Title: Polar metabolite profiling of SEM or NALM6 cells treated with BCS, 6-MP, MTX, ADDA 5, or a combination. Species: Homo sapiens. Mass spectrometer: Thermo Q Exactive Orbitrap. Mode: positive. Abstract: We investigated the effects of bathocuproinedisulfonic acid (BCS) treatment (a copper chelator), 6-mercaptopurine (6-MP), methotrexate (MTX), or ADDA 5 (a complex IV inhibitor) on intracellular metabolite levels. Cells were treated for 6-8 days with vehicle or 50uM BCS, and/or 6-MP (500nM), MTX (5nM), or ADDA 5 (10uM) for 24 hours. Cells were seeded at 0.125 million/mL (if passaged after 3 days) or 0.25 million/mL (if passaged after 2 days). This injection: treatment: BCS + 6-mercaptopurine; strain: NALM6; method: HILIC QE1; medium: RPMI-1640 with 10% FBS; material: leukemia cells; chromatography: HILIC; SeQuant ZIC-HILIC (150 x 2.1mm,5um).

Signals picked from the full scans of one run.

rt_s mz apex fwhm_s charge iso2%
291 437.079 1.6e5 18 - -
291 305.134 1.5e5 45 - -
291 502.243 1.5e5 33 - -
291 783.571 1.4e5 6 - -
291 412.080 1.4e5 11 - -
291 258.097 1.4e5 25 - -
291 242.113 1.3e5 32 - -
291 135.080 1.2e5 13 - -
291 227.183 1.1e5 41 - -
291 147.076 1.1e5 13 - -
291 282.115 1.1e5 21 - -
293 366.075 5.2e5 32 1 -
293 284.069 4.9e5 14 - -
293 155.068 4.5e5 16 - -
293 101.071 4.3e5 62 - -
293 104.053 3.9e5 18 - -
293 322.093 1.8e5 6 - -
293 332.145 1.6e5 21 - -
294 140.082 7.7e5 10 - -
294 112.050 6.4e5 21 - -
294 139.074 4.6e5 6 - -
294 163.097 4.5e5 14 - -
294 122.071 2.7e5 32 - -
294 115.050 1.8e5 116 - -
294 76.039 1.4e5 25 - -
294 268.092 1.3e5 25 - -
296 253.079 3.6e5 19 - -
296 140.034 3.4e5 21 - -
296 124.050 3.3e5 21 - -
296 297.134 2.9e5 67 - -
296 118.065 1.8e5 26 - -
296 146.060 1.7e5 18 - -
296 356.167 1.7e5 64 - -
296 140.044 1.7e5 16 - -
296 548.228 1.4e5 67 - -
296 255.097 1.3e5 13 - -
296 124.076 1.2e5 13 - -
296 484.253 1.2e5 27 - -
296 107.060 1.2e5 19 - -
297 172.108 7.8e5 21 - -
297 217.082 4.8e5 30 - -
297 158.068 4.8e5 18 - -
297 203.092 1.8e5 38 - -
297 137.045 1.8e5 18 - -
297 204.100 1.8e5 22 - -
297 198.104 1.6e5 10 - -
297 174.127 1.2e5 58 - -
297 152.082 9.9e4 26 - -
299 216.134 9.8e5 21 - -
299 109.063 5.4e5 19 - -
299 178.050 3.0e5 152 - -
299 175.071 1.4e5 16 - -
299 224.103 1.3e5 22 - -
299 144.081 1.1e5 6 - -
299 147.091 1.1e5 13 - -
301 86.060 6.5e5 29 - -
301 251.095 5.3e5 35 - -
301 270.315 2.5e5 72 - -
301 272.075 2.1e5 59 - -
301 163.071 1.6e5 13 - -
302 173.055 9.2e5 30 - -
302 85.076 5.7e5 8 - -
302 216.096 2.4e5 19 - -
302 124.039 2.3e5 45 - -
302 131.081 2.1e5 30 - -
302 852.887 2.0e5 30 - -
302 273.058 1.6e5 14 - -
302 268.102 1.5e5 32 - -
302 190.082 1.2e5 11 - -
302 213.098 1.2e5 35 - -
302 131.085 1.1e5 19 - -
302 228.232 1.0e5 54 - -
304 195.037 1.8e5 29 - -
304 283.092 1.2e5 14 - -
305 721.506 5.9e5 82 - -
305 152.070 1.9e5 27 - -
305 357.092 1.2e5 21 - -
305 252.097 1.2e5 27 - -
305 783.571 1.2e5 11 - -
305 348.064 1.1e5 30 - -
305 135.055 1.0e5 14 - -
307 236.053 1.1e5 11 - -
308 340.113 7.1e5 38 1 -
308 172.067 4.0e5 11 - -
308 154.097 3.6e5 35 - -
308 216.076 3.5e5 22 - -
308 166.053 2.4e5 19 - -
308 320.060 2.0e5 21 - -
308 428.384 2.0e5 64 - -
308 374.119 1.8e5 24 - -
308 203.139 1.7e5 22 - -
308 109.052 1.7e5 13 - -
308 102.091 1.3e5 56 - -
308 445.382 1.3e5 56 - -
308 239.102 1.3e5 48 - -
308 282.132 1.1e5 46 - -
308 332.331 9.4e4 14 - -
310 143.081 7.6e5 53 - -
310 836.914 6.1e5 33 - -
310 119.081 5.2e5 34 - -
310 461.358 3.1e5 66 1 -
310 375.103 2.9e5 16 - -
310 160.060 2.7e5 29 - -
310 242.082 2.7e5 18 - -
310 341.047 2.2e5 38 - -
310 304.113 2.2e5 69 - -
310 221.092 1.4e5 13 - -
310 202.082 1.3e5 11 - -
310 138.075 1.2e5 13 - -
310 286.248 1.1e5 50 - -
312 319.065 7.7e5 35 - -
312 234.077 1.2e5 16 - -
312 184.006 1.1e5 11 - -
312 147.091 1.1e5 45 - -
312 137.034 1.1e5 21 - -
312 433.330 1.0e5 32 - -
312 368.424 9.2e4 18 - -
312 167.154 8.8e4 10 - -
313 192.138 1.3e5 46 - -
315 113.023 2.3e5 32 - -
315 238.199 1.2e5 35 - -
315 419.113 8.8e4 11 - -
316 225.087 9.5e5 26 - -
316 72.044 2.9e5 35 - -
316 129.102 1.9e5 27 - -
316 838.911 1.6e5 58 - -
316 191.066 1.1e5 26 - -
316 214.082 1.1e5 22 - -
318 231.108 2.5e5 21 - -
318 329.134 2.2e5 26 - -
318 166.108 2.0e5 107 - -
318 336.064 1.5e5 24 - -
318 275.074 1.4e5 34 - -
318 234.148 9.1e4 27 - -
318 197.044 8.2e4 18 - -
320 292.113 1.8e5 46 - -
320 436.222 1.4e5 43 - -
320 439.224 1.1e5 46 - -
320 330.336 9.5e4 35 - -
320 290.240 8.7e4 37 - -
321 111.066 3.5e5 8 - -
321 410.374 1.8e5 64 - -
321 205.191 1.8e5 40 - -
321 126.066 1.2e5 24 - -
321 370.124 1.1e5 18 - -
321 200.184 1.0e5 40 - -
321 320.069 8.8e4 16 - -
321 420.318 8.0e4 14 - -
321 150.127 7.8e4 38 - -
323 189.087 5.8e5 22 - -
323 440.943 3.5e5 66 - -
323 386.162 2.9e5 64 - -
323 139.074 2.9e5 29 - -
323 124.095 2.8e5 45 - -
323 383.101 2.3e5 58 1 -
323 117.102 1.7e5 94 - -
323 438.124 1.6e5 29 - -
323 226.090 1.3e5 21 - -
323 172.133 1.1e5 40 - -
323 203.112 9.9e4 13 - -
323 213.159 9.0e4 11 - -
323 305.097 8.8e4 22 - -
323 407.129 7.5e4 13 - -
324 158.117 2.2e5 24 - -
324 837.917 1.9e5 46 - -
324 205.118 1.5e5 45 - -
324 349.124 1.1e5 29 - -
324 176.139 7.7e4 14 - -
326 124.051 2.5e5 18 - -
326 386.073 1.1e5 27 - -
326 374.362 9.2e4 11 - -
328 131.081 8.9e4 14 - -
328 150.102 8.1e4 13 - -
329 82.052 4.9e5 6 - -
329 85.076 4.3e5 6 - -
329 87.092 4.1e5 11 - -
329 124.049 2.8e5 27 - -
329 138.076 1.3e5 22 - -
329 305.141 1.1e5 48 - -
329 152.016 1.1e5 46 - -
329 130.086 1.0e5 19 - -
329 199.144 9.1e4 26 - -
329 131.085 8.8e4 30 - -
329 344.097 8.4e4 19 - -
329 113.107 7.9e4 10 - -
331 237.196 7.9e5 38 - -
331 160.133 6.4e5 22 - -
331 295.053 4.0e5 37 - -
331 519.259 2.1e5 64 - -
331 124.125 2.0e5 37 - -
331 177.087 1.1e5 26 - -
331 188.091 9.9e4 22 - -
331 274.074 9.8e4 19 - -
331 393.290 9.6e4 13 - -
331 403.117 9.5e4 19 - -
331 343.147 7.2e4 11 - -
332 339.129 4.2e5 27 - -
332 276.107 3.1e5 16 - -
332 354.227 1.3e5 67 - -
332 287.150 1.2e5 13 - -
